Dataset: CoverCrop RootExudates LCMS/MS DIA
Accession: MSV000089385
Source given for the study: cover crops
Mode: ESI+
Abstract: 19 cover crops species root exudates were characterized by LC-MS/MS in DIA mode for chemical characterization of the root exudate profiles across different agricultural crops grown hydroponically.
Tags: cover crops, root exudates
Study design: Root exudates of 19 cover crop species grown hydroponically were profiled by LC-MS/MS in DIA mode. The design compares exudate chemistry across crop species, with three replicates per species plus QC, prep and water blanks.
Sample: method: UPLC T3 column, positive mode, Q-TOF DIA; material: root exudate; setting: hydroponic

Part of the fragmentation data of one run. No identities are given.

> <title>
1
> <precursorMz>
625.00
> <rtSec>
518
557.3652 | 280
540.2899 | 167
482.2912 | 154
481.2880 | 681
423.1992 | 185
368.2042 | 278
343.1312 | 276
280.2057 | 178
208.9533 | 192
98.9843 | 999

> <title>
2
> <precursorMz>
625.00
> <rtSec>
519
557.3654 | 464
540.2899 | 333
481.2880 | 694
423.1991 | 312
368.2046 | 276
343.1317 | 357
282.2214 | 206
280.2059 | 241
268.2061 | 203
98.9843 | 999

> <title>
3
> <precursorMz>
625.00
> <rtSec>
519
557.3658 | 826
540.7908 | 328
540.2882 | 577
481.2879 | 658
452.2368 | 351
423.1989 | 571
343.1317 | 524
282.2216 | 348
280.2062 | 331
98.9843 | 999

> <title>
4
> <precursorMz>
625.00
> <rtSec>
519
557.3654 | 999
540.2900 | 792
511.2515 | 634
481.2878 | 451
452.2376 | 526
429.1887 | 468
423.1989 | 738
357.1674 | 477
343.1313 | 592
98.9843 | 595

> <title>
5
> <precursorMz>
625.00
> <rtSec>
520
557.3656 | 995
540.2899 | 558
511.2517 | 999
452.2381 | 529
429.1887 | 552
423.1985 | 781
357.1675 | 495
343.1313 | 563
282.2217 | 491
268.2061 | 448

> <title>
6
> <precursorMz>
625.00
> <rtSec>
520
562.3027 | 367
557.3655 | 578
544.3093 | 568
511.2516 | 999
429.1883 | 427
423.1992 | 602
357.1673 | 339
343.1318 | 391
282.2217 | 378
268.2058 | 342

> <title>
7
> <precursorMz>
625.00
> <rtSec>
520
562.3030 | 384
557.3659 | 361
544.3091 | 738
511.2515 | 999
429.1884 | 344
423.2000 | 511
343.1322 | 291
282.2218 | 336
268.2062 | 255
144.1385 | 287

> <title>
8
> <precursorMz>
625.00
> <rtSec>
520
562.3027 | 361
544.3088 | 853
511.2510 | 999
474.2507 | 260
429.1884 | 245
423.1988 | 451
343.1317 | 235
282.2217 | 312
268.2061 | 245
144.1384 | 290

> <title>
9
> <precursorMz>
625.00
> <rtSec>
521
562.3026 | 327
545.3124 | 229
544.3090 | 860
512.2546 | 239
511.2514 | 999
474.2507 | 352
423.1990 | 447
282.2215 | 323
268.2057 | 224
144.1382 | 288

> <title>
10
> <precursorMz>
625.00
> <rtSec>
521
562.3029 | 261
545.3123 | 213
544.3087 | 765
512.2540 | 230
511.2509 | 999
474.2504 | 419
423.1984 | 403
282.2217 | 319
268.2057 | 219
144.1383 | 238

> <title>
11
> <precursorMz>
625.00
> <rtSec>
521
584.3157 | 236
544.3092 | 541
512.2549 | 235
511.2514 | 999
474.7528 | 192
474.2507 | 388
423.1989 | 377
343.1314 | 190
282.2220 | 328
268.2056 | 219

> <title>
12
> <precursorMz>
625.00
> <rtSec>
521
601.3911 | 199
584.8182 | 185
584.3156 | 318
544.3087 | 326
512.2554 | 237
511.2511 | 999
474.2513 | 320
423.1989 | 322
282.2216 | 331
268.2056 | 224

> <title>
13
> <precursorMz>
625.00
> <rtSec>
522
601.3914 | 241
584.8167 | 199
584.3161 | 354
512.2551 | 239
511.2512 | 999
496.2639 | 319
474.2507 | 207
423.1986 | 233
282.2217 | 323
268.2056 | 217

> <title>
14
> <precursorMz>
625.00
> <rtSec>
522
601.3915 | 313
584.3161 | 309
512.2553 | 246
511.2511 | 999
496.7659 | 256
496.2630 | 526
423.1991 | 194
282.2217 | 336
268.2059 | 226
105.0702 | 189

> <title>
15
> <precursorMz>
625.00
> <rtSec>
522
606.3292 | 225
601.3917 | 336
584.3169 | 224
512.2551 | 239
511.2518 | 999
496.7657 | 342
496.2640 | 674
298.3475 | 333
282.2220 | 351
105.0702 | 212

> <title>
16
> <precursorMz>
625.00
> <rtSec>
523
606.3292 | 302
601.3931 | 334
512.2562 | 230
511.2519 | 999
496.7663 | 348
496.2636 | 678
298.3469 | 542
282.2224 | 348
268.2060 | 179
105.0703 | 188

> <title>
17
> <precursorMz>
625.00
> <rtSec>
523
606.3282 | 323
601.3911 | 283
518.2764 | 215
512.2546 | 231
511.2513 | 999
496.7661 | 278
496.2633 | 552
298.3470 | 617
282.2217 | 337
105.0701 | 192

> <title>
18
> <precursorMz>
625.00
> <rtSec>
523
606.3278 | 289
601.3913 | 189
518.7794 | 214
518.2761 | 367
512.2547 | 235
511.2513 | 999
496.7655 | 190
496.2641 | 372
298.3473 | 518
282.2214 | 334

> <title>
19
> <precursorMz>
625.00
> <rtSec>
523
606.3295 | 204
518.7784 | 290
518.2764 | 561
512.2540 | 233
511.2516 | 999
497.3238 | 194
496.2637 | 218
423.1989 | 173
298.3468 | 368
282.2213 | 293

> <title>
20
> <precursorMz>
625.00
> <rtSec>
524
518.7784 | 375
518.2765 | 758
512.2545 | 221
511.2513 | 999
497.3231 | 181
423.1987 | 203
342.3154 | 176
298.3470 | 240
282.2215 | 335
105.0702 | 166

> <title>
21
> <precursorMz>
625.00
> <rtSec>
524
518.7776 | 442
518.2765 | 842
512.2545 | 237
511.2513 | 999
497.3239 | 182
423.1994 | 199
342.3156 | 214
282.2215 | 344
250.1595 | 231
105.0704 | 189

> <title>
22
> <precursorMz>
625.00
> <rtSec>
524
540.2892 | 340
518.7785 | 444
518.2767 | 904
512.2557 | 239
511.2516 | 999
342.3158 | 280
304.3002 | 210
282.2221 | 422
250.2170 | 211
250.1594 | 300

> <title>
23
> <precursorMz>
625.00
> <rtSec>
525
540.7909 | 404
540.2894 | 777
518.7780 | 389
518.2754 | 765
511.2508 | 999
342.3152 | 346
304.3004 | 276
282.2217 | 532
280.2054 | 256
250.1586 | 349

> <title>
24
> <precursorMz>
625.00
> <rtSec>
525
540.7907 | 528
540.2897 | 999
518.2767 | 422
511.2512 | 682
342.3150 | 261
282.2219 | 450
280.2062 | 224
262.2166 | 222
250.1593 | 319
105.0703 | 236

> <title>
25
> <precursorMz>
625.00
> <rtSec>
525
541.2930 | 186
540.7913 | 542
540.2899 | 999
518.2772 | 181
511.2514 | 514
342.3156 | 185
282.2217 | 388
280.2063 | 174
262.2168 | 172
250.1598 | 257

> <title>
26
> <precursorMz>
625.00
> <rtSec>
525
562.3036 | 192
541.2936 | 197
540.7916 | 551
540.2900 | 999
511.2514 | 530
282.2215 | 394
280.2057 | 195
262.2166 | 190
250.1590 | 257
187.1121 | 256

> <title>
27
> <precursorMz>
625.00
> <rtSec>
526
562.8038 | 259
562.3026 | 451
540.7917 | 553
540.2895 | 999
511.2519 | 806
282.2216 | 451
280.2064 | 230
262.2170 | 232
250.1589 | 261
187.1122 | 533

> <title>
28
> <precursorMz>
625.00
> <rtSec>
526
562.8038 | 498
562.3026 | 858
540.7921 | 403
540.2899 | 747
511.2517 | 999
315.1953 | 330
282.2215 | 520
262.2172 | 280
250.1589 | 256
187.1119 | 859

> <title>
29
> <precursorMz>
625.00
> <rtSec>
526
562.8045 | 566
562.3030 | 999
540.2907 | 359
511.2516 | 888
357.1672 | 260
315.1954 | 315
282.2220 | 413
280.2060 | 228
262.2163 | 235
187.1118 | 814

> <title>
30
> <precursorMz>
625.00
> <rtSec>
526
563.3073 | 217
562.8044 | 553
562.3034 | 999
511.2522 | 726
357.1672 | 235
343.1320 | 264
315.1954 | 285
282.2218 | 379
262.2171 | 238
187.1120 | 744
